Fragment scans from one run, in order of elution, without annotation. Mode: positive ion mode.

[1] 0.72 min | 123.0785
51.016 7
53.035 9
54.034 100
55.039 11
55.935 18
63.942 38
64.018 13
79.039 16
81.040 8

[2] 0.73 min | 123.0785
50.013 14
51.023 5
53.037 5
54.033 100
57.936 12
83.938 13

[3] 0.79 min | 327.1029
51.929 11
53.026 18
54.023 23
55.045 23
55.923 13
56.037 15
56.968 10
58.016 27
58.981 27
59.046 10
60.036 10
60.052 24
65.023 28
66.020 14
68.034 25
68.925 18
72.029 27
72.994 27
78.018 18
78.950 100
80.032 24
80.946 11
81.026 17
82.037 14
85.009 29
95.023 10
95.037 14
97.006 13
104.015 12
107.038 11
108.056 21
122.034 10
144.019 15
148.927 12
168.841 10
189.077 10

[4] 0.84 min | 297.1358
52.007 3
54.022 100
55.030 40
57.056 7
65.950 4
67.967 5
69.028 6
70.017 4
81.028 54
81.942 3
82.035 9
91.035 6
92.004 7
95.046 4
106.028 3
107.030 3
115.031 7
130.049 4
132.050 4
134.999 5
147.029 5
154.029 4
167.027 4
271.822 4

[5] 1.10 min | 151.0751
51.018 100
52.023 20
52.997 10
53.032 26
61.000 4
62.009 4
63.015 20
65.033 20
66.037 4
75.015 14
77.029 76
79.041 19
89.028 5
93.047 11

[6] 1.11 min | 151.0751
50.009 15
51.016 100
52.023 16
53.035 4
55.009 20
55.926 5
60.999 10
62.006 8
63.015 42
65.031 37
67.045 7
69.036 8
69.048 9
70.054 10
74.003 9
75.013 20
77.027 57
78.034 6
95.019 17

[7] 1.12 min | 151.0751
50.006 10
51.015 100
54.027 10
62.010 40
63.015 11
65.027 43
66.023 14
75.008 23
77.027 27
80.036 8
111.007 5

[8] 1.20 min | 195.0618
51.017 9
55.009 5
56.970 5
58.988 11
59.993 3
63.015 11
63.935 100
65.930 13
70.054 8
72.928 5
76.019 8
76.994 5
78.956 44
80.953 3
89.027 10
91.041 7
101.030 6
102.037 11
103.037 6
114.022 11
126.032 4
127.037 31
128.036 9
139.013 7
153.020 7
155.046 4

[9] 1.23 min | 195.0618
53.031 18
54.026 4
55.010 16
56.040 11
58.985 18
59.979 6
63.013 13
63.934 100
65.931 21
74.005 10
78.956 30
80.953 19
95.027 7
99.010 10
121.996 12
125.022 17
126.024 6
127.034 22
128.030 13
129.030 6
139.031 5
141.037 12
154.038 10

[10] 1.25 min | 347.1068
67.036 26
72.922 10
91.035 16
92.023 38
93.034 56
108.990 9
115.022 64
118.027 10
120.053 26
128.018 51
130.032 100
136.035 16
141.985 32
144.044 5
165.036 29
173.059 9
184.907 19
198.009 15
235.041 3
249.963 10
256.018 21
261.048 11

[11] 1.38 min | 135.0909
50.007 48
51.017 61
52.933 8
53.938 7
54.026 42
55.926 95
65.031 100
76.005 10
77.029 9
78.021 97
81.046 50
81.057 13
119.050 46

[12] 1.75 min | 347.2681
55.048 100
56.006 33
57.063 94
67.047 9
69.026 9
72.072 31
73.075 10
79.046 29
81.059 19
91.045 34
93.059 10
95.076 14
98.049 10
105.058 29
117.061 9
119.071 21
120.069 10
129.054 19
131.034 13
131.073 8
132.064 12
133.086 11
134.087 10
141.053 10
142.057 16
143.066 9
144.049 9
145.080 9
155.065 9
157.082 12
159.070 7
160.066 10
161.077 13
167.047 8
171.085 10
197.067 8

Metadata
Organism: Antarctic bacteria
Mass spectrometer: Agilent QTOF
Sample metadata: treatment: sodium nitroprusside (SNP); medium: YES
Project: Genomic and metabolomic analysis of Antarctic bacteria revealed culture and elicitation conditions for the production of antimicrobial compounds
